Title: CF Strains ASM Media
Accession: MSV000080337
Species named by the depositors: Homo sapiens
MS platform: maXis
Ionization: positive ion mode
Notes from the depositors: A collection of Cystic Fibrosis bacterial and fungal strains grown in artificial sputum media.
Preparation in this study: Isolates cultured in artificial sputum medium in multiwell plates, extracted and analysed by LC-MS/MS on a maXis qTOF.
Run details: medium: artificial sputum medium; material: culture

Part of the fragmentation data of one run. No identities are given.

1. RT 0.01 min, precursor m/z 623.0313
++++ >50%:
540.007, 623.029
+++ 15-50%:
331.949, 393.968, 415.975, 455.986, 475.994, 477.989, 541.012, 558.021
++ 4-15%:
93.062, 186.967, 236.777, 247.934, 267.981, 269.905, 290.928, 311.951, 314.946, 329.958, 351.958, 373.966, 394.027, 413.979, 414.954, 418.063, 457.000, 457.988, 476.999, 478.985, 480.698, 493.998, 543.330, 559.022, 620.878, 621.064

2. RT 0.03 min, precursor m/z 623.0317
++++ >50%:
540.005, 623.031
+++ 15-50%:
245.935, 289.939, 393.970, 413.976, 415.974, 475.987, 477.988, 541.004, 558.019
++ 4-15%:
175.040, 244.926, 248.920, 266.928, 269.932, 288.993, 291.937, 311.849, 331.954, 351.958, 352.949, 354.937, 373.962, 391.981, 433.973, 455.984, 457.981, 478.984, 479.195, 512.328, 519.993, 539.158, 541.074, 602.014, 621.491

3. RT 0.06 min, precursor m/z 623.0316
++++ >50%:
540.003, 623.033
+++ 15-50%:
269.936, 289.943, 292.926, 331.955, 352.940, 393.971, 413.981, 415.972, 455.990, 475.992, 477.989, 558.015
++ 4-15%:
127.986, 157.897, 204.994, 229.935, 261.301, 265.913, 328.018, 329.955, 351.965, 354.940, 373.965, 395.964, 401.206, 411.980, 414.970, 416.968, 457.986, 476.990, 478.990, 494.007, 538.000, 540.998

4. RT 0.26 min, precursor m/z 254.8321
++++ >50%:
195.113
+++ 15-50%:
167.116, 194.131, 196.115
++ 4-15%:
98.057, 107.073, 112.900, 114.895, 124.036, 124.083, 125.072, 150.087, 154.070, 166.139, 175.124, 192.109, 196.876, 197.127, 209.135, 210.102, 214.073, 220.107, 223.121

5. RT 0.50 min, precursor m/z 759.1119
++++ >50%:
622.029
+++ 15-50%:
121.064, 138.090
++ 4-15%:
112.049, 122.071, 137.105, 558.169, 620.901, 623.034, 623.112, 626.034

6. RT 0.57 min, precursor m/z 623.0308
++++ >50%:
477.990, 540.006, 623.032
+++ 15-50%:
393.970, 455.985, 475.992, 478.984, 541.020, 558.014
++ 4-15%:
136.064, 206.971, 215.925, 229.776, 247.931, 248.913, 252.924, 269.934, 274.925, 285.949, 292.924, 310.023, 311.947, 329.951, 330.011, 331.962, 351.970, 352.947, 353.964, 354.940, 373.967, 394.968, 413.983, 415.967, 444.903, 491.946, 496.008

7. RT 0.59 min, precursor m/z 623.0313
++++ >50%:
540.006, 623.030
+++ 15-50%:
269.935, 393.971, 415.977, 475.993, 477.990, 541.006, 558.017
++ 4-15%:
125.989, 145.996, 168.001, 248.910, 287.946, 289.950, 291.948, 292.925, 309.951, 311.003, 311.952, 331.957, 333.953, 334.934, 351.961, 352.941, 370.984, 391.970, 395.264, 396.946, 413.975, 455.991, 456.987, 457.984, 519.995, 538.009, 559.028

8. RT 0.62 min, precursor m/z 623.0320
++++ >50%:
540.007, 623.030
+++ 15-50%:
455.981, 475.993, 477.989, 541.011, 558.011
++ 4-15%:
122.004, 181.960, 205.963, 287.940, 289.944, 290.007, 290.921, 306.863, 309.952, 311.954, 331.950, 350.946, 351.958, 352.945, 354.941, 368.957, 393.966, 400.215, 411.974, 413.975, 415.970, 436.776, 457.986, 489.709, 559.022, 571.520, 602.026, 620.980, 621.485

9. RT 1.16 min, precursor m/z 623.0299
++++ >50%:
540.003, 623.034
+++ 15-50%:
393.967, 455.987, 477.987, 558.011
++ 4-15%:
110.072, 122.996, 142.015, 164.959, 186.962, 211.153, 247.948, 274.936, 287.944, 290.923, 291.939, 311.008, 329.962, 331.958, 332.948, 348.081, 349.966, 351.963, 353.951, 373.977, 395.955, 396.961, 413.975, 415.980, 476.994, 495.993, 538.008, 540.082, 541.008, 602.021

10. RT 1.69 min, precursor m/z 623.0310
++++ >50%:
540.006, 623.030
+++ 15-50%:
291.943, 331.954, 393.973, 415.971, 455.990, 475.995, 477.989, 541.006, 558.014
++ 4-15%:
101.992, 105.991, 210.925, 288.942, 289.947, 304.264, 311.946, 328.923, 329.956, 330.945, 352.942, 353.960, 391.972, 394.039, 397.944, 399.237, 411.968, 413.972, 416.987, 444.492, 477.035, 487.666, 519.145, 540.077, 559.025

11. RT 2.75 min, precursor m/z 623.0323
++++ >50%:
477.989, 540.005, 623.029
+++ 15-50%:
286.138, 289.947, 393.970, 415.972, 455.986, 456.209, 457.987, 475.991, 478.991, 541.006, 558.017
++ 4-15%:
202.084, 232.987, 244.135, 254.930, 288.938, 290.024, 296.047, 306.940, 310.940, 331.952, 333.950, 342.140, 351.974, 392.045, 395.058, 413.976, 416.962, 416.998, 451.134, 485.723, 502.201, 548.755

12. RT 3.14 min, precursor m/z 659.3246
++++ >50%:
231.098
+++ 15-50%:
86.096, 199.182, 227.179, 232.100, 298.139, 300.166, 316.151, 317.150, 344.183, 401.241, 429.228, 659.323
++ 4-15%:
116.068, 155.115, 172.209, 183.151, 201.125, 203.059, 211.147, 229.112, 252.134, 270.147, 281.080, 314.206, 328.037, 342.191, 357.206, 368.156, 371.405, 389.703, 390.999, 411.228, 430.254, 432.149, 441.092
